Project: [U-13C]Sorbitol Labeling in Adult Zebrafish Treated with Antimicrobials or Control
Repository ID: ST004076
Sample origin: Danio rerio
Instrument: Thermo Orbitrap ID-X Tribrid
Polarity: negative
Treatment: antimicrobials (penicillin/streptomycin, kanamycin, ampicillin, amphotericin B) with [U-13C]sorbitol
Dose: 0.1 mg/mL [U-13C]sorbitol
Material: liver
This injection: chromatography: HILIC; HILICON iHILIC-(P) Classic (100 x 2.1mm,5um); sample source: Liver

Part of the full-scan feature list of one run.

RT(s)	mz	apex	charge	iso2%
84	257.212	4.1e3	-	-
84	289.165	3.9e3	-	-
85	372.166	8.7e3	-	-
85	871.691	4.7e3	1	-
85	272.186	4.3e3	-	-
85	251.165	3.6e3	-	-
85	228.069	3.6e3	-	-
85	344.182	2.6e3	-	-
85	239.092	2.5e3	-	-
85	213.149	2.7e4	1	-
85	513.289	5.6e3	-	-
85	244.137	3.8e3	-	-
85	341.197	2.9e3	-	-
85	321.203	2.9e3	-	-
85	249.149	2.3e3	-	-
86	73.030	1.2e4	-	-
86	243.198	6.5e3	-	-
86	303.181	5.2e3	-	-
86	207.105	4.8e3	-	-
86	94.981	4.7e3	-	-
86	205.123	4.3e3	-	-
86	117.020	3.6e3	-	-
86	287.105	3.6e3	-	-
86	290.197	3.2e3	-	-
86	378.167	2.9e3	-	-
86	362.291	1.7e4	1	-
86	258.170	1.0e4	-	-
86	243.196	8.1e3	-	-
86	210.077	6.7e3	-	-
86	217.004	4.9e3	-	-
86	253.111	4.8e3	-	-
86	183.140	4.6e3	-	-
86	228.206	4.2e3	-	-
86	254.222	3.9e3	-	-
86	257.214	3.0e3	-	-
87	183.139	1.0e4	-	-
87	119.033	7.7e3	-	-
87	274.202	6.1e3	-	-
87	438.188	5.3e3	-	-
87	217.146	3.5e3	-	-
87	360.149	2.9e3	-	-
87	254.148	2.3e3	-	-
87	761.582	3.4e4	1	10
87	325.165	5.5e3	-	-
87	441.225	4.5e3	-	-
88	199.134	4.6e4	1	-
88	251.150	2.9e4	1	50
88	229.180	1.8e4	-	-
88	481.236	7.5e3	-	-
88	211.135	6.3e3	-	-
88	501.289	4.9e3	-	-
88	376.144	2.9e3	-	-
88	191.108	3.6e4	1	-
88	169.123	9.3e3	-	-
88	87.045	5.8e3	-	-
88	274.129	5.0e3	-	-
88	165.055	4.2e3	-	-
88	374.230	4.0e3	-	-
88	287.222	3.2e3	-	-
88	219.105	2.5e3	-	-
88	271.193	2.4e3	-	-
89	215.165	3.0e4	-	-
89	213.015	1.3e4	-	-
89	300.254	1.2e4	-	-
89	259.155	1.2e4	-	-
89	230.139	1.2e4	-	-
89	293.189	1.1e4	-	-
89	385.208	7.3e3	-	-
89	270.207	5.7e3	-	-
89	301.166	5.3e3	-	-
89	530.348	4.7e3	-	-
89	238.072	4.7e3	-	-
89	125.097	2.8e3	-	-
89	122.025	2.8e3	-	-
89	498.290	4.7e4	1	-
89	384.149	2.3e4	-	-
89	529.284	2.1e4	1	-
89	115.076	2.1e4	-	-
89	554.346	1.8e4	1	-
89	197.118	1.5e4	-	-
89	217.144	1.4e4	-	-
89	480.309	1.4e4	-	-
89	261.134	1.2e4	-	-
89	229.144	1.2e4	1	-
89	285.126	1.2e4	-	-
89	243.160	1.2e4	-	-
89	154.087	1.2e4	-	-
89	155.108	1.1e4	-	-
89	231.123	1.1e4	-	-
89	259.118	9.0e3	-	-
89	247.118	8.2e3	-	-
89	213.016	8.1e3	-	-
89	626.346	7.4e3	-	-
89	333.091	7.4e3	-	-
89	345.192	7.2e3	-	-
89	151.043	7.2e3	-	-
89	255.160	7.0e3	-	-
89	257.175	6.9e3	-	-
89	545.315	6.8e3	-	-
89	292.140	6.8e3	-	-
89	277.144	6.7e3	-	-
89	341.182	6.5e3	-	-
89	341.160	6.5e3	-	-
89	319.176	6.2e3	-	-
89	132.825	5.6e3	-	-
89	315.181	5.3e3	-	-
89	297.172	5.3e3	-	-
89	271.118	5.3e3	-	-
89	257.103	4.9e3	-	-
89	231.161	4.7e3	-	-
89	141.056	4.4e3	-	-
89	248.096	4.3e3	-	-
89	238.108	4.2e3	-	-
89	327.181	4.2e3	-	-
89	303.144	4.1e3	-	-
89	358.223	4.0e3	-	-
89	291.145	3.8e3	-	-
89	582.378	3.8e3	-	-
89	110.025	3.8e3	-	-
89	283.155	3.5e3	-	-
89	313.165	3.5e3	-	-
89	305.160	3.5e3	-	-
89	288.181	3.3e3	-	-
89	314.208	2.4e3	-	-
90	183.102	5.4e4	1	-
90	169.087	4.0e4	-	-
90	129.092	3.9e4	-	-
90	214.144	3.4e4	1	-
90	199.097	3.2e4	-	-
90	514.284	2.4e4	-	-
90	228.160	2.3e4	-	-
90	217.108	2.1e4	-	-
90	211.097	2.0e4	1	-
90	197.081	1.9e4	-	-
90	203.128	1.9e4	-	-
90	215.128	1.7e4	-	-
90	213.113	1.5e4	-	-
90	348.102	1.4e4	-	-
90	215.092	1.4e4	-	-
90	201.149	1.4e4	-	-
90	149.061	1.3e4	-	-
90	101.061	1.2e4	-	-
90	245.139	1.1e4	-	-
90	243.123	1.1e4	-	-
90	305.172	1.1e4	-	-
90	248.079	1.0e4	-	-
90	360.239	9.6e3	-	-
90	619.289	9.1e3	-	-
90	167.071	8.7e3	-	-
90	200.129	8.7e3	-	-
90	225.113	7.8e3	-	-
90	221.081	7.8e3	-	-
90	229.108	7.5e3	-	-
90	173.423	7.4e3	-	-
90	245.102	7.2e3	-	-
90	524.278	7.2e3	-	-
90	613.303	7.0e3	-	-
90	273.134	6.8e3	-	-
90	247.082	6.8e3	-	-
90	132.827	5.8e3	-	-
90	329.190	5.8e3	-	-
90	243.171	5.5e3	-	-
90	256.191	5.1e3	-	-
90	141.092	5.1e3	-	-
90	205.086	5.0e3	-	-
90	219.123	5.0e3	-	-
90	153.092	5.0e3	-	-
90	122.072	4.7e3	-	-
90	85.029	4.6e3	-	-
90	213.076	4.5e3	-	-
90	239.092	4.4e3	-	-
90	295.155	4.4e3	-	-
90	127.112	4.3e3	-	-
90	209.081	4.3e3	-	-
90	289.129	4.3e3	-	-
90	167.107	4.2e3	-	-
90	331.176	4.1e3	-	-
90	547.295	4.1e3	-	-
90	219.087	4.1e3	-	-
90	275.150	3.9e3	-	-
90	161.045	3.9e3	-	-
90	342.228	3.8e3	-	-
90	316.212	3.7e3	-	-
90	271.155	3.5e3	-	-
90	249.134	3.4e3	-	-
90	481.248	3.4e3	-	-
90	195.066	3.3e3	-	-
90	275.113	3.3e3	-	-
90	245.175	3.2e3	-	-
90	225.076	3.2e3	-	-
90	250.093	3.2e3	-	-
90	285.134	2.6e3	-	-
90	221.083	2.4e3	-	-
90	175.097	5.4e4	-	-
90	185.082	4.1e4	1	-
90	155.071	2.7e4	1	-
90	193.087	1.7e4	-	-
90	199.061	1.4e4	-	-
90	203.092	1.3e4	-	-
90	197.083	1.0e4	-	-
90	68.996	1.0e4	-	-
90	172.098	9.4e3	-	-
90	233.102	9.1e3	-	-
90	205.108	8.9e3	-	-
90	181.087	6.5e3	-	-
90	168.103	6.4e3	-	-
90	330.138	6.3e3	-	-
90	482.254	6.1e3	-	-
90	180.033	5.8e3	-	-
90	237.124	4.7e3	-	-
90	127.076	4.4e3	-	-
90	99.020	4.4e3	-	-
90	287.150	4.3e3	-	-
90	392.194	4.3e3	-	-
90	277.155	4.3e3	-	-
90	152.071	4.0e3	-	-
90	343.176	3.9e3	-	-
90	231.087	3.9e3	-	-
90	235.118	3.7e3	-	-
90	125.899	3.6e3	-	-
90	580.362	3.5e3	-	-
90	179.047	3.4e3	-	-
90	151.076	3.1e3	-	-
90	87.045	3.1e3	-	-
90	317.160	3.1e3	-	-
90	153.055	2.8e3	-	-
90	158.082	2.7e3	-	-
90	99.081	2.6e3	-	-
90	137.061	2.6e3	-	-
90	273.097	2.5e3	-	-
91	186.113	9.1e3	-	-
91	161.082	7.9e3	-	-
91	231.160	5.0e3	-	-
91	167.035	4.3e3	-	-
91	139.076	3.3e3	-	-
91	140.072	3.3e3	-	-
91	263.150	2.9e3	-	-
91	170.082	2.7e3	-	-
91	166.054	2.5e3	-	-
91	277.122	2.4e3	-	-
91	234.080	4.0e3	-	-
91	172.099	3.8e3	-	-
92	169.098	7.8e3	-	-
92	87.009	4.2e3	-	-
92	196.025	3.4e3	-	-
92	99.008	2.4e3	-	-
92	131.071	3.8e4	1	-
92	96.970	2.0e4	-	-
92	186.115	3.2e3	-	-
93	180.030	3.3e4	1	-
93	215.094	3.3e3	-	-
94	174.957	3.9e4	-	-
94	125.900	1.5e4	-	-
94	132.868	6.9e3	-	-
94	174.992	5.0e3	-	-
94	134.865	2.9e3	-	-
94	116.036	2.5e3	-	-
94	96.970	2.1e4	-	-
94	201.025	1.7e4	1	-
94	141.019	1.2e4	-	-
94	147.946	4.5e3	-	-
94	116.934	2.4e3	-	-
95	121.029	1.1e4	-	-
95	123.902	3.9e4	-	-
95	141.020	1.3e4	-	-
95	135.030	3.3e3	-	-
95	96.976	3.2e3	-	-
95	74.025	2.5e3	-	-
96	68.996	2.4e4	-	-
96	202.026	3.2e3	-	-
97	75.009	1.1e4	-	-
97	147.030	9.8e3	-	-
97	185.010	3.7e3	-	-
97	127.897	3.2e3	-	-
97	182.989	2.5e4	-	-
97	87.009	1.5e4	-	-
97	173.045	3.3e3	-	-
97	124.041	3.0e3	-	-
98	101.024	1.5e4	-	-
98	82.041	6.9e3	-	-
98	124.040	4.2e3	-	-
98	149.945	2.4e3	-	-
98	142.051	2.8e3	-	-
98	78.959	2.5e3	-	-
99	134.866	3.9e3	-	-
100	117.020	3.0e3	-	-
100	130.087	2.3e4	-	-
100	175.061	1.3e4	-	-
101	83.025	2.4e4	-	-
101	99.008	2.6e3	-	-
101	127.015	7.7e3	-	-
101	117.056	3.1e3	-	-
102	126.031	3.4e3	-	-
102	100.004	3.2e3	-	-
102	95.025	3.0e3	-	-
103	185.009	5.7e3	-	-
103	227.093	2.6e3	-	-
103	119.037	1.6e4	-	-
104	92.025	2.9e3	-	-
105	147.030	4.9e3	-	-
105	141.012	2.6e3	-	-
105	177.092	2.5e3	-	-
106	88.040	7.0e3	-	-
106	116.072	1.2e4	-	-
106	109.041	3.6e3	-	-
106	102.056	2.4e3	-	-
107	166.054	3.3e3	-	-
107	201.026	3.0e3	-	-
107	191.108	2.4e3	-	-
107	114.936	5.1e3	-	-
107	98.025	4.1e3	-	-
108	173.424	3.0e3	-	-
109	119.037	9.3e3	-	-
109	106.041	2.8e3	-	-
109	73.030	4.1e4	1	-
109	128.010	4.3e3	-	-
109	75.009	3.3e3	-	-
110	99.020	8.3e3	-	-
110	114.019	2.8e3	-	-
111	141.013	3.3e3	-	-
111	155.003	2.9e3	-	-
111	239.130	2.4e3	-	-
112	99.008	2.6e3	-	-
112	356.172	9.5e3	1	-
112	177.092	6.6e3	-	-
112	284.269	5.0e3	-	-
112	241.144	4.9e3	-	-
112	309.170	4.5e3	-	-
113	134.895	1.2e4	-	-
114	85.999	3.6e3	-	-
114	156.005	3.1e3	-	-
114	127.001	1.0e4	-	-
114	136.891	3.3e3	-	-
114	124.984	3.2e3	-	-
114	119.948	3.2e3	-	-
115	143.991	2.7e4	-	-
115	119.947	7.6e3	-	-
115	78.959	6.1e3	-	-
115	121.944	2.8e3	-	-
115	101.981	2.4e3	-	-
115	156.991	3.6e4	-	-
115	141.020	1.7e4	-	-
115	116.972	6.8e3	-	-
115	273.076	3.8e3	-	-
115	258.000	3.8e3	-	-
115	176.985	3.1e3	-	-
115	108.997	3.0e3	-	-
115	116.973	2.6e3	-	-
116	76.970	5.0e4	-	-
116	232.979	1.1e4	-	-
116	176.983	9.2e3	-	-
116	99.006	7.6e3	-	-
116	95.980	6.8e3	-	-
116	108.996	4.6e3	-	-
116	158.054	4.6e3	-	-
116	130.957	4.6e3	-	-
116	254.961	3.3e3	-	-
116	174.992	3.0e3	-	-
117	227.131	7.9e3	-	-
117	232.981	7.3e3	-	-
117	68.996	4.9e3	-	-
117	271.105	4.5e3	-	-
117	223.020	1.4e4	-	-
117	166.054	8.0e3	-	-
117	99.007	3.9e3	-	-
117	228.132	2.5e3	-	-
118	78.959	4.8e4	-	-
118	151.043	9.1e3	-	-
118	201.027	5.0e3	-	-
118	135.945	3.1e3	-	-
118	80.917	3.1e3	-	-
118	352.105	2.8e3	-	-
118	169.098	1.2e4	-	-
118	102.056	7.5e3	-	-
118	173.957	4.2e3	-	-
118	119.032	3.0e3	-	-
118	173.424	2.9e3	-	-
118	159.104	2.7e3	-	-
119	180.033	5.9e3	-	-
119	113.061	4.2e3	-	-
119	75.009	3.9e3	-	-
119	129.093	3.4e3	-	-
119	232.927	2.4e3	-	-
120	156.001	3.0e4	1	-
120	175.063	3.7e3	-	-
120	169.100	3.6e3	-	-
120	223.022	7.6e3	1	-
120	864.577	5.9e3	1	28
120	116.072	5.2e3	-	-
120	818.593	4.1e3	-	-
120	295.194	2.5e3	-	-
121	100.934	1.3e4	-	-
121	120.038	8.7e3	-	-
121	147.030	6.0e3	-	-
121	232.924	3.8e3	-	-
121	116.036	3.8e3	-	-
121	514.285	2.9e3	-	-
121	202.028	2.6e3	-	-
121	193.087	2.6e3	-	-
121	181.033	2.5e3	-	-
